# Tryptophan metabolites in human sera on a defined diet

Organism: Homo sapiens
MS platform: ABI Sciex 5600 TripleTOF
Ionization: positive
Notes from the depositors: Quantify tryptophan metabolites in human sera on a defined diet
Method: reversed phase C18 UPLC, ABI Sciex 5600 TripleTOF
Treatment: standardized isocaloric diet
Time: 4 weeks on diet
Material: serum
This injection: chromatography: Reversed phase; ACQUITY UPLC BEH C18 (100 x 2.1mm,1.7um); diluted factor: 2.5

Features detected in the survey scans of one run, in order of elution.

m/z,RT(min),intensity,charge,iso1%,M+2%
373.147,1.42,2.4e2,-,-,-
384.351,1.42,2.2e2,-,-,-
239.265,1.42,2.1e2,-,-,-
169.213,1.42,2.1e2,-,-,-
307.082,1.42,2.1e2,-,-,-
153.143,1.42,2.0e2,-,-,-
392.338,1.42,1.8e2,-,-,-
235.194,1.42,1.8e2,-,-,-
202.128,1.42,1.6e2,-,-,-
141.178,1.42,1.6e2,-,-,-
159.128,1.42,1.5e2,-,-,-
185.111,1.42,1.4e2,-,-,-
113.143,1.42,1.4e2,-,-,-
127.159,1.42,1.3e2,-,-,-
113.118,1.42,1.2e2,-,-,-
121.042,1.42,1.2e2,-,-,-
121.113,1.42,1.2e2,-,-,-
120.093,1.42,1.1e2,-,-,-
297.117,1.42,8.9e1,-,-,-
105.080,1.42,7.9e1,-,-,-
229.241,1.42,7.8e1,-,-,-
239.116,1.42,6.4e1,-,-,-
105.044,1.42,6.3e1,-,-,-
122.072,1.42,5.7e1,-,-,-
145.117,1.42,5.0e1,-,-,-
155.122,1.50,5.8e1,-,-,-
80.055,1.61,3.1e2,-,-,-
59.053,1.61,2.7e2,-,-,-
290.195,1.61,1.8e2,-,-,-
129.031,1.61,1.8e2,-,-,-
101.032,1.61,1.1e2,-,-,-
74.065,1.61,1.0e2,-,-,-
141.081,1.61,9.5e1,-,-,-
125.072,1.61,5.5e1,-,-,-
69.038,1.61,3.4e1,-,-,-
57.073,1.61,3.3e1,-,-,-
271.293,1.65,4.4e2,-,-,-
172.115,1.65,3.5e2,-,-,-
139.015,1.65,3.3e2,-,-,-
358.247,1.65,2.7e2,-,-,-
225.148,1.65,2.1e2,-,-,-
156.081,1.65,1.3e2,-,-,-
276.177,1.69,6.3e2,1,22,-
294.191,1.69,6.3e2,1,20,-
291.106,1.69,3.6e2,-,-,-
159.061,1.69,9.4e1,-,-,-
154.066,1.69,7.9e1,-,-,-
190.128,1.69,4.1e1,-,-,-
384.351,1.73,3.5e2,1,26,-
219.199,1.73,3.4e2,-,-,-
355.115,1.73,2.8e2,-,-,-
205.110,1.73,2.6e2,-,-,-
136.053,1.73,2.3e2,-,-,-
169.214,1.73,2.0e2,-,-,-
199.192,1.73,1.9e2,-,-,-
373.145,1.73,1.8e2,-,-,-
127.161,1.73,1.7e2,-,-,-
90.062,1.73,1.5e2,-,-,-
354.365,1.73,1.5e2,-,-,-
128.119,1.73,1.4e2,-,-,-
203.996,1.73,1.4e2,-,-,-
297.293,1.73,1.4e2,-,-,-
119.098,1.73,1.3e2,-,-,-
141.177,1.73,1.3e2,-,-,-
281.956,1.73,1.2e2,-,-,-
200.151,1.73,1.2e2,-,-,-
198.095,1.73,1.1e2,-,-,-
445.179,1.73,1.1e2,-,-,-
279.194,1.73,1.1e2,-,-,-
175.130,1.73,1.1e2,-,-,-
111.127,1.73,1.1e2,-,-,-
135.131,1.73,1.0e2,-,-,-
146.042,1.73,8.9e1,-,-,-
103.049,1.73,8.2e1,-,-,-
185.211,1.73,7.3e1,-,-,-
81.057,1.73,7.2e1,-,-,-
85.108,1.73,6.4e1,-,-,-
116.118,1.73,5.8e1,-,-,-
99.088,1.73,5.3e1,-,-,-
173.148,1.73,5.3e1,-,-,-
142.138,1.73,4.8e1,-,-,-
126.105,1.73,4.5e1,-,-,-
153.082,1.77,8.5e2,-,-,-
391.334,1.77,3.3e2,-,-,-
371.149,1.77,3.1e2,-,-,-
465.505,1.77,2.3e2,-,-,-
313.183,1.77,2.1e2,-,-,-
341.136,1.77,1.9e2,-,-,-
372.148,1.77,1.7e2,-,-,-
351.350,1.77,1.5e2,-,-,-
158.037,1.77,1.4e2,-,-,-
226.288,1.77,1.1e2,-,-,-
223.089,1.77,1.0e2,-,-,-
327.117,1.77,9.7e1,-,-,-
166.104,1.77,8.5e1,-,-,-
151.126,1.77,8.5e1,-,-,-
192.182,1.77,7.4e1,-,-,-
257.143,1.77,7.1e1,-,-,-
268.136,1.77,7.0e1,-,-,-
285.312,1.77,6.4e1,-,-,-
175.057,1.77,6.0e1,-,-,-
184.115,1.77,6.0e1,-,-,-
255.262,1.77,5.6e1,-,-,-
223.195,1.77,5.1e1,-,-,-
133.114,1.77,4.6e1,-,-,-
181.116,1.80,1.7e2,-,-,-
369.360,1.80,1.6e2,-,-,-
373.322,1.80,1.4e2,-,-,-
185.114,1.80,1.1e2,-,-,-
221.141,1.80,9.3e1,-,-,-
282.313,1.80,8.6e1,-,-,-
339.312,1.80,8.2e1,-,-,-
109.912,1.80,7.6e1,-,-,-
142.065,1.80,6.6e1,-,-,-
204.147,1.80,5.2e1,-,-,-
154.142,1.80,4.0e1,-,-,-
135.092,1.80,3.4e1,-,-,-
141.070,1.80,2.9e1,-,-,-
129.082,1.84,7.5e2,-,-,-
177.079,1.84,1.7e2,-,-,-
100.084,1.88,3.9e2,-,-,-
141.106,1.88,2.4e2,-,-,-
126.068,1.88,2.2e2,-,-,-
279.128,1.88,2.0e2,-,-,-
192.053,1.88,1.8e2,-,-,-
147.058,1.88,1.7e2,-,-,-
169.116,1.88,1.6e2,-,-,-
170.115,1.88,1.5e2,-,-,-
102.100,1.88,1.4e2,-,-,-
191.949,1.88,1.3e2,-,-,-
371.361,1.88,1.3e2,-,-,-
161.113,1.88,1.1e2,-,-,-
159.133,1.88,1.1e2,-,-,-
107.094,1.88,1.1e2,-,-,-
113.143,1.88,1.1e2,-,-,-
253.208,1.88,1.1e2,-,-,-
82.071,1.88,9.7e1,-,-,-
99.125,1.88,9.3e1,-,-,-
148.054,1.88,7.6e1,-,-,-
201.076,1.88,7.6e1,-,-,-
188.112,1.88,7.3e1,-,-,-
148.948,1.92,5.2e2,-,-,-
160.113,1.92,4.2e2,-,-,-
107.915,1.92,1.4e2,-,-,-
152.086,1.92,8.2e1,-,-,-
124.089,1.92,7.4e1,-,-,-
81.076,1.92,6.6e1,-,-,-
163.129,1.92,6.6e1,-,-,-
174.976,1.92,4.2e1,-,-,-
133.943,1.96,4.1e2,-,-,-
140.107,1.96,3.4e2,-,-,-
131.942,1.96,3.2e2,-,-,-
150.945,1.96,2.5e2,-,-,-
142.100,1.96,2.2e2,-,-,-
271.126,1.96,1.8e2,-,-,-
170.138,1.96,1.3e2,-,-,-
168.081,1.96,1.3e2,-,-,-
149.949,1.96,1.2e2,-,-,-
194.903,1.96,1.1e2,-,-,-
200.113,1.96,8.3e1,-,-,-
117.067,1.96,7.9e1,-,-,-
97.037,1.96,7.6e1,-,-,-
166.917,1.96,7.1e1,-,-,-
88.082,1.96,7.0e1,-,-,-
137.937,1.96,6.9e1,-,-,-
225.114,1.96,6.6e1,-,-,-
176.110,1.96,6.3e1,-,-,-
90.910,1.96,6.3e1,-,-,-
143.095,1.96,6.1e1,-,-,-
178.943,1.96,4.4e1,-,-,-
135.939,2.00,3.0e2,-,-,-
122.109,2.00,7.1e1,-,-,-
285.859,2.00,6.6e1,-,-,-
107.058,2.00,5.1e1,-,-,-
233.184,2.03,5.1e2,-,-,-
220.136,2.03,4.0e2,-,-,-
335.169,2.03,2.9e2,-,-,-
176.947,2.03,2.7e2,-,-,-
111.053,2.03,2.5e2,-,-,-
293.894,2.03,2.5e2,-,-,-
87.051,2.03,2.0e2,-,-,-
146.096,2.03,1.7e2,-,-,-
96.052,2.03,1.7e2,-,-,-
283.860,2.03,1.6e2,-,-,-
145.047,2.03,1.5e2,-,-,-
148.112,2.03,1.4e2,-,-,-
139.065,2.03,1.3e2,-,-,-
148.056,2.03,1.2e2,-,-,-
166.067,2.03,1.0e2,-,-,-
281.084,2.03,8.0e1,-,-,-
125.929,2.03,7.2e1,-,-,-
181.071,2.03,6.4e1,-,-,-
143.121,2.03,6.4e1,-,-,-
174.130,2.03,6.3e1,-,-,-
75.031,2.03,5.5e1,-,-,-
76.045,2.03,2.8e1,-,-,-
162.075,2.07,2.8e2,-,-,-
146.075,2.07,2.0e2,-,-,-
136.089,2.11,2.9e2,-,-,-
94.073,2.11,2.7e2,-,-,-
